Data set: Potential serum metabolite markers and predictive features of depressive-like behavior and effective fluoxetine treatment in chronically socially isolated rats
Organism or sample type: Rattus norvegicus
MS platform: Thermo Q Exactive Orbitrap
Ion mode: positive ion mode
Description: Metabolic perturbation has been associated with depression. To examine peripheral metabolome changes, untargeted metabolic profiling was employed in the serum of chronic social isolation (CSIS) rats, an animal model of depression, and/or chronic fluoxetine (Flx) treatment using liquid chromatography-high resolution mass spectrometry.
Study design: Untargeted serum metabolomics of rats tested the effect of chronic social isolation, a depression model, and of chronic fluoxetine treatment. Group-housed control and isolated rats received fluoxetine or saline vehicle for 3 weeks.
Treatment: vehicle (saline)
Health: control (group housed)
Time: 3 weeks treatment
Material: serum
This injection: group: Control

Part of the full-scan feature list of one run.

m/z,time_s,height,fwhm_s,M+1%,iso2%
145.0968,143,8.8e4,26,-,-
209.0916,143,7.5e4,27,-,-
388.1325,143,3.1e4,23,-,-
267.1155,146,1.2e6,13,14,5
250.0929,146,5.5e5,10,-,-
231.1335,146,3.2e5,13,-,-
110.0599,146,3.1e5,10,-,-
198.0758,146,2.9e5,36,10,-
146.0809,146,2.6e5,10,-,-
195.0762,146,1.9e5,10,-,-
125.0708,146,1.8e5,13,-,-
440.1939,146,1.8e5,17,-,-
282.1191,146,1.7e5,20,-,-
351.0160,146,1.6e5,13,-,-
137.0595,146,1.4e5,13,-,-
176.0915,146,1.4e5,13,-,-
158.0810,146,1.3e5,17,-,-
439.2768,146,5.4e4,13,-,-
269.1490,146,5.0e4,10,-,-
245.1489,146,4.2e4,23,-,-
189.1230,146,3.5e4,13,-,-
61.0479,146,2.0e4,23,-,-
116.0704,150,9.8e5,23,5,-
217.1180,150,6.0e5,13,-,-
190.0166,150,5.4e5,13,-,-
261.1439,150,3.7e5,13,-,-
167.0734,150,2.3e5,13,-,-
238.1069,150,1.7e5,10,-,-
207.0436,150,1.4e5,13,-,-
223.1438,150,1.2e5,13,-,-
112.0755,150,7.4e4,13,-,-
279.0827,150,7.0e4,13,-,-
175.1075,150,6.5e4,13,-,-
241.1540,150,5.9e4,13,-,-
648.3790,150,4.5e4,13,-,-
157.0969,150,4.4e4,17,-,-
81.0421,150,3.7e4,10,-,-
108.0806,150,3.6e4,53,-,-
137.0708,150,3.5e4,17,-,-
281.1490,153,3.9e5,13,13,-
96.0442,153,1.4e5,13,-,-
264.1436,153,1.3e5,27,-,-
162.0758,153,1.1e5,10,-,-
202.1071,153,9.7e4,13,-,-
126.0548,153,6.0e4,30,-,-
186.0758,153,5.4e4,33,-,-
336.2523,153,4.1e4,27,-,-
184.0966,153,2.7e4,20,-,-
129.1021,153,2.4e4,30,-,-
301.2153,153,2.2e4,23,-,-
124.0585,153,2.2e4,27,-,-
136.1119,153,2.1e4,23,-,-
267.0969,156,4.1e5,13,-,-
608.3841,156,4.1e5,17,24,-
331.9861,156,2.3e5,10,-,-
168.0766,156,2.0e5,13,-,-
329.9883,156,1.7e5,13,-,-
161.0919,156,1.5e5,10,-,-
140.0704,156,1.3e5,26,-,-
245.1126,156,1.0e5,13,-,-
307.0740,156,9.6e4,13,-,-
154.0608,156,9.4e4,13,-,-
287.2111,156,9.2e4,17,-,-
627.5330,156,8.6e4,36,-,-
183.0762,156,7.9e4,17,-,-
250.1279,156,7.8e4,26,-,-
126.0660,156,7.7e4,13,-,-
171.1376,156,4.5e4,43,-,-
151.0963,156,3.8e4,33,-,-
81.0475,156,3.5e4,20,-,-
340.1572,156,3.3e4,13,-,-
252.0530,156,3.3e4,17,-,-
477.2478,156,2.9e4,17,-,-
128.1068,156,2.4e4,36,-,-
420.3311,156,2.1e4,20,-,-
626.4613,160,1.6e5,13,35,-
113.0344,160,1.2e5,17,-,-
278.1227,160,9.3e4,13,-,-
212.1487,160,7.1e4,23,-,-
430.3753,160,6.0e4,36,-,-
258.0788,160,5.5e4,17,-,-
85.0395,160,3.7e4,27,-,-
204.1227,160,2.9e4,23,-,-
131.0813,160,2.8e4,20,-,-
144.9819,163,1.4e6,30,5,-
129.0656,163,1.1e6,10,-,-
132.0476,163,6.0e5,13,-,-
144.0653,163,4.7e5,17,7,-
108.0476,163,4.5e5,13,-,-
139.0497,163,4.3e5,13,-,-
90.0370,163,4.1e5,13,-,-
373.1338,163,3.6e5,13,-,-
83.0574,163,3.4e5,23,-,-
210.1484,163,2.1e5,17,-,-
172.0399,163,2.1e5,13,-,-
405.3715,163,2.0e5,17,-,-
375.1303,163,1.5e5,13,-,-
206.1019,163,1.2e5,23,-,-
601.2646,163,7.0e4,20,-,-
120.0807,163,6.3e4,17,-,-
166.0860,163,6.0e4,36,-,-
652.4751,163,5.3e4,10,-,-
344.1805,163,4.9e4,17,-,-
141.1132,163,3.7e4,33,-,-
97.0394,163,3.6e4,33,-,-
314.3045,163,3.2e4,17,-,-
147.9835,163,3.1e4,33,-,-
278.1591,163,2.5e4,30,-,-
196.1257,163,2.3e4,27,-,-
136.0214,163,2.3e4,17,-,-
92.0367,163,1.9e4,27,-,-
140.0340,166,8.1e5,10,-,-
251.0842,166,6.4e5,13,-,-
240.0781,166,6.1e5,26,12,30
245.0948,166,4.8e5,13,12,-
598.4302,166,4.7e5,17,38,9
127.0388,166,4.4e5,17,-,-
255.1332,166,4.1e5,13,-,-
181.0968,166,2.4e5,13,-,-
88.0755,166,1.9e5,43,-,-
104.0704,166,1.7e5,17,-,-
147.0550,166,1.5e5,13,-,-
87.0551,166,1.5e5,13,-,-
370.3668,166,1.3e5,26,-,-
152.0703,166,1.2e5,16,-,-
124.0755,166,1.2e5,16,-,-
286.2733,166,1.1e5,17,-,-
266.1127,166,1.1e5,13,-,-
247.0743,166,7.5e4,13,-,-
209.1281,166,7.4e4,10,-,-
210.0757,166,6.1e4,16,-,-
143.0812,166,4.8e4,13,-,-
83.0496,166,4.5e4,40,-,-
196.0825,166,4.5e4,10,-,-
111.0551,166,4.4e4,30,-,-
142.0860,166,4.0e4,13,-,-
480.2122,166,4.0e4,10,-,-
180.1016,166,3.9e4,33,-,-
197.0919,166,3.9e4,23,-,-
188.0703,166,3.9e4,23,-,-
368.3513,166,3.8e4,33,-,-
82.0526,166,3.6e4,30,-,-
136.0755,166,3.3e4,20,-,-
369.3512,166,3.0e4,30,-,-
692.4032,166,2.5e4,13,-,-
199.1801,166,2.4e4,23,-,-
278.0936,166,2.3e4,30,-,-
308.2212,169,1.5e6,20,19,-
104.1068,169,9.5e5,20,-,-
132.1017,169,6.0e5,56,-,-
118.0861,169,5.9e5,79,-,-
276.1258,169,3.4e5,13,-,-
365.2789,169,2.9e5,20,24,-
229.1178,169,2.2e5,13,-,-
228.1954,169,1.6e5,30,-,-
102.0912,169,1.5e5,43,-,-
204.0864,169,1.4e5,16,-,-
301.1751,169,1.2e5,13,-,-
173.0847,169,1.2e5,13,-,-
366.3356,169,1.2e5,20,-,-
83.0513,169,9.7e4,30,-,-
182.0809,169,9.6e4,13,-,-
174.0759,169,7.5e4,16,-,-
188.0915,169,6.6e4,23,-,-
384.3459,169,6.3e4,26,-,-
88.1118,169,6.0e4,76,-,-
390.3358,169,5.7e4,20,-,-
267.1712,169,5.1e4,23,-,-
272.1850,169,5.0e4,16,-,-
338.3410,169,4.6e4,27,-,-
123.0804,169,4.3e4,23,-,-
107.0602,169,4.0e4,23,-,-
244.1901,169,3.8e4,20,-,-
122.0598,169,3.3e4,40,-,-
83.0718,169,3.1e4,36,-,-
246.1332,169,2.9e4,20,-,-
121.0395,169,2.8e4,23,-,-
251.1848,169,2.6e4,33,-,-
235.0891,169,2.0e4,33,-,-
166.0494,173,1.2e6,16,9,-
159.0762,173,9.1e5,13,-,-
213.1231,173,5.2e5,13,-,-
146.0598,173,5.0e5,16,-,-
208.0965,173,4.4e5,20,10,-
414.1305,173,3.4e5,20,25,-
148.0390,173,3.1e5,13,-,-
154.0860,173,2.8e5,20,-,-
170.1172,173,2.5e5,16,-,-
168.0652,173,2.2e5,13,-,-
652.4103,173,2.1e5,16,-,-
207.0759,173,2.1e5,13,-,-
570.3988,173,2.1e5,13,-,-
558.3121,173,1.6e5,13,-,-
177.0545,173,1.4e5,13,-,-
150.0538,173,1.1e5,20,-,-
148.0753,173,9.9e4,16,-,-
120.0652,173,9.1e4,10,-,-
83.0652,173,8.2e4,13,-,-
83.0687,173,7.1e4,26,-,-
362.1802,173,5.7e4,13,-,-
